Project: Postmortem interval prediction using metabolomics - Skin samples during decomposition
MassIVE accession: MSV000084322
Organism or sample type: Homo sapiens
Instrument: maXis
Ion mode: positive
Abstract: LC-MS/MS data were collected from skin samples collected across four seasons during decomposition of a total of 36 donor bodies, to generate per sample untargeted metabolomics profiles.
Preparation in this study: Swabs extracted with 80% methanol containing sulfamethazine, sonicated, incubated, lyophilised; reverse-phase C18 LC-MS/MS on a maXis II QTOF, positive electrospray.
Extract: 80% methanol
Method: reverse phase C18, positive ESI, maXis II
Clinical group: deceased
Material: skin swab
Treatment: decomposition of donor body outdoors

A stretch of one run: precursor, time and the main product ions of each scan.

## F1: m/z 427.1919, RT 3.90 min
427.192  100 | 425.212  77 | 263.041  10 | 330.089  10 | 209.117  10 | 282.119  9 | 181.083  8 | 138.065  8 | 167.105  8 | 269.148  8 | 309.125  8 | 297.131  8 | 268.161  8 | 164.061  7 | 249.079  7 | 267.089  7 | 294.212  7 | 175.113  7 | 211.112  7 | 183.114  7 | 359.079  7 | 400.202  7.

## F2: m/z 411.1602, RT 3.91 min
411.160  100 | 409.216  17 | 333.146  15 | 409.180  14 | 335.220  14 | 395.247  12 | 351.135  12 | 378.066  10 | 227.149  10 | 251.167  10 | 95.090  9 | 219.150  9 | 210.072  9 | 378.234  9 | 163.140  9 | 321.121  9 | 374.195  9 | 174.103  8 | 295.146  8 | 396.251  8 | 296.158  8 | 237.146  8.

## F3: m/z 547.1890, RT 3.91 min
337.102  100 | 338.107  22 | 233.076  14 | 307.160  5 | 339.120  4 | 335.170  4 | 301.187  4 | 291.157  3 | 309.150  3.

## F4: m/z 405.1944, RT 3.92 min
405.193  100 | 269.131  81 | 245.133  41 | 233.079  32 | 403.140  27 | 373.127  26 | 217.151  25 | 243.090  25 | 373.207  25 | 391.210  25 | 217.078  24 | 263.126  24 | 385.123  24 | 168.128  24 | 368.179  24 | 207.116  22 | 157.099  21 | 190.106  21 | 97.098  21 | 163.064  20 | 244.085  20 | 369.201  20.

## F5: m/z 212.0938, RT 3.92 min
149.060  100 | 105.034  21 | 150.057  10 | 201.149  7 | 176.120  7 | 195.125  7 | 123.045  7 | 135.116  7 | 153.120  7 | 147.117  7 | 206.985  6 | 97.062  6 | 107.085  5 | 131.065  5 | 176.156  5 | 175.095  5 | 125.087  5 | 120.049  5 | 203.019  4 | 183.074  4 | 194.127  4 | 106.035  4.

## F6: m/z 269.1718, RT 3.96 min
269.171  100 | 177.125  21 | 159.113  16 | 195.136  9 | 149.122  7 | 91.055  6 | 131.085  5 | 123.078  4 | 123.111  4 | 93.073  3 | 149.069  3 | 204.135  3 | 133.101  3 | 127.061  3 | 203.144  3 | 132.089  3 | 150.132  3 | 149.082  2 | 111.072  2 | 247.064  2 | 179.138  2 | 235.103  2.

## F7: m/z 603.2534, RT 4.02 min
365.129  100 | 261.109  28 | 366.133  25 | 367.133  8 | 365.023  5 | 363.182  4 | 367.211  4 | 262.104  3.

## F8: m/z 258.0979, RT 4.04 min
163.073  100 | 164.077  66 | 105.032  35 | 160.992  30 | 197.011  27 | 215.022  24 | 239.125  19 | 178.993  18 | 106.036  13 | 164.055  12 | 209.066  9 | 240.132  8 | 165.074  7 | 241.142  6 | 216.030  6 | 117.091  6 | 173.046  6 | 180.004  5 | 140.115  5 | 155.063  5 | 189.034  5 | 191.025  5.

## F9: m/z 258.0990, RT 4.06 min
164.079  100 | 163.070  87 | 215.021  66 | 240.132  48 | 117.088  30 | 197.011  24 | 105.026  23 | 191.060  23 | 151.019  15 | 227.114  14 | 106.031  14 | 146.101  13 | 239.158  13 | 223.085  13 | 255.058  12 | 147.050  11 | 93.071  11 | 203.160  11 | 119.082  11 | 234.065  11 | 237.030  11 | 239.127  10.

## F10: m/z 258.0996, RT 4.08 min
163.073  100 | 164.077  87 | 215.018  69 | 197.011  47 | 240.126  39 | 258.096  35 | 209.066  31 | 105.032  30 | 240.097  29 | 196.970  25 | 160.990  21 | 178.994  20 | 241.128  20 | 118.092  19 | 234.101  13 | 239.141  12 | 106.036  12 | 240.062  12 | 197.076  12 | 197.999  11 | 189.046  11 | 165.074  10.

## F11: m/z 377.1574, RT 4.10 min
258.098  100 | 295.082  20 | 313.094  14 | 215.020  14 | 160.986  11 | 178.998  8 | 197.008  8 | 105.029  6 | 259.093  5 | 197.078  4 | 277.071  4 | 173.050  4 | 191.055  3 | 195.121  3.

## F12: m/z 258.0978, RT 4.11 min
163.071  100 | 164.076  76 | 215.017  63 | 258.100  59 | 105.033  55 | 197.007  51 | 117.089  43 | 239.127  41 | 240.130  32 | 179.006  26 | 117.069  22 | 239.152  20 | 163.042  17 | 160.993  14 | 192.056  12 | 198.011  12 | 171.034  12 | 160.970  11 | 123.026  10 | 241.141  9 | 164.042  9 | 216.022  9.

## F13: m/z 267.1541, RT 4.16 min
267.157  100 | 240.060  5 | 261.103  5 | 248.211  4 | 209.152  4 | 251.099  4 | 205.161  4 | 223.129  4 | 248.168  4 | 247.085  4 | 181.085  3 | 250.104  3 | 242.251  2 | 175.105  1.

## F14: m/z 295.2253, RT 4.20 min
277.217  100 | 295.222  54 | 113.087  44 | 293.214  33 | 125.057  24 | 291.088  24 | 163.069  22 | 163.112  21 | 179.142  21 | 204.061  21 | 171.101  20 | 263.100  20 | 266.181  19 | 279.157  19 | 259.117  18 | 277.155  17 | 105.062  16 | 167.107  16 | 249.228  16 | 278.131  16 | 125.086  16 | 185.128  16.

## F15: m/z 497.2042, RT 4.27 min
259.091  100 | 261.107  67 | 497.198  19 | 260.094  13 | 262.110  10 | 437.178  3.

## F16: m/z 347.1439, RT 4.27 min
347.147  100 | 311.181  32 | 329.081  22 | 234.079  15 | 345.168  15 | 284.201  14 | 109.101  14 | 185.084  14 | 269.215  14 | 328.126  14 | 105.026  14 | 139.104  14 | 159.112  13 | 231.116  13 | 330.210  13 | 141.087  13 | 203.101  12 | 173.117  12 | 233.107  12 | 165.073  11 | 291.188  10 | 225.106  10.

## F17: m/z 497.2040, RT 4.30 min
261.105  100 | 259.093  29 | 377.161  18 | 437.178  14 | 495.210  12 | 262.120  10 | 262.091  10 | 235.135  9 | 324.196  7 | 260.098  6 | 173.094  6 | 240.171  6 | 495.164  6 | 225.110  6 | 271.100  6 | 337.113  5 | 239.124  5 | 401.280  5 | 209.152  5 | 261.035  5 | 169.093  5 | 479.234  5.

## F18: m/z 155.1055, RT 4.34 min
109.099  100 | 137.091  13 | 110.101  12 | 95.086  10 | 95.050  7 | 137.062  4 | 119.083  4 | 109.066  4 | 78.899  4 | 99.047  4.

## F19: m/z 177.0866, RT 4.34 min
177.085  100 | 141.085  33 | 159.123  25 | 160.066  8.

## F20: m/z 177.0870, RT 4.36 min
161.135  100 | 159.092  54.

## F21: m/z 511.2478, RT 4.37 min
511.251  100 | 261.109  27 | 509.242  27 | 207.127  15 | 509.310  13 | 307.203  13 | 210.087  12 | 381.185  12 | 364.224  11 | 229.106  11 | 268.118  10 | 295.177  10 | 163.070  9 | 165.087  9 | 349.173  9 | 327.107  9 | 233.059  9 | 191.100  9 | 217.040  9 | 238.158  9 | 131.093  8 | 221.039  8.

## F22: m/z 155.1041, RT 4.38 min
109.099  100 | 155.107  60 | 137.099  23 | 95.085  14 | 109.059  12 | 91.057  10 | 113.941  9 | 137.060  8 | 93.063  8 | 95.067  6 | 110.143  5 | 95.055  5 | 109.918  4.

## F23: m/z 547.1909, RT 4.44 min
337.102  100 | 338.108  28 | 233.080  13 | 351.214  12 | 179.097  5 | 245.136  5 | 351.128  5 | 210.120  4 | 337.037  4 | 149.062  4 | 261.082  4 | 340.174  4 | 234.025  3 | 301.134  3 | 353.125  3 | 177.055  3 | 333.172  3 | 408.070  3 | 441.257  3 | 544.273  3.

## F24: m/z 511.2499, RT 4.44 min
351.222  100 | 261.097  64 | 509.258  64 | 509.290  60 | 101.062  54 | 509.210  52 | 139.075  49 | 231.067  45 | 291.183  45 | 339.022  45 | 97.064  45 | 267.111  45 | 492.124  45 | 127.061  44 | 287.170  44 | 262.071  42 | 277.191  42 | 285.087  40 | 321.166  40 | 178.088  39 | 168.106  38 | 183.092  38.

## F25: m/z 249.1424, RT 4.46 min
249.144  100 | 233.154  24 | 189.092  19 | 185.125  18 | 161.079  18 | 125.095  17 | 119.088  16 | 124.089  12 | 201.047  11 | 100.043  11 | 187.143  10 | 247.137  8 | 177.053  7.

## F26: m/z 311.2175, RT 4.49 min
166.949  100 | 293.217  100 | 309.201  69 | 100.020  68 | 211.165  51 | 277.158  45 | 277.205  44 | 291.195  42 | 294.190  38 | 150.052  36 | 181.069  34 | 209.115  34 | 229.180  31 | 225.014  30 | 242.030  30 | 293.180  30 | 191.118  30 | 118.026  29 | 137.065  29 | 153.087  28 | 212.162  28 | 252.170  27.

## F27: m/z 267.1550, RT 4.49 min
267.155  100 | 251.187  11 | 249.178  10 | 239.146  9 | 189.093  9 | 250.188  9 | 155.096  8 | 100.032  8 | 167.061  8 | 233.133  8 | 161.127  8 | 223.173  7 | 251.126  7 | 193.189  7 | 249.109  7 | 209.092  6 | 251.148  6 | 248.205  6 | 181.124  5 | 149.061  5 | 231.111  3 | 171.123  2.

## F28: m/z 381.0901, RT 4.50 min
381.094  100 | 233.075  95 | 379.157  25 | 155.104  18 | 224.084  17 | 149.111  17 | 273.082  16 | 321.231  16 | 347.203  16 | 239.108  15 | 379.217  14 | 267.066  14 | 234.065  14 | 379.263  14 | 179.014  13 | 361.210  13 | 363.188  13 | 125.092  12 | 267.204  12 | 365.201  12 | 336.240  12 | 338.243  12.

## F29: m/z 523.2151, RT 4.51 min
523.214  100 | 521.335  36 | 521.304  34 | 521.266  32 | 262.113  30 | 337.101  29 | 263.127  28 | 201.132  27 | 261.097  25 | 463.174  24 | 464.196  21 | 403.177  21 | 143.109  20 | 265.142  19 | 242.153  18 | 115.076  17 | 263.158  16 | 491.074  16 | 505.335  16 | 191.066  15 | 363.188  15 | 168.093  15.

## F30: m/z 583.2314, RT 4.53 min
583.232  100 | 523.200  22 | 201.126  13 | 463.183  9 | 524.188  8 | 261.101  6 | 581.297  6 | 581.355  5 | 283.089  4 | 265.127  4 | 287.151  4 | 581.181  4 | 523.146  4 | 343.132  4 | 223.098  4 | 319.145  4 | 464.200  4 | 375.165  3 | 143.095  3 | 131.089  3 | 306.153  3 | 403.161  3.
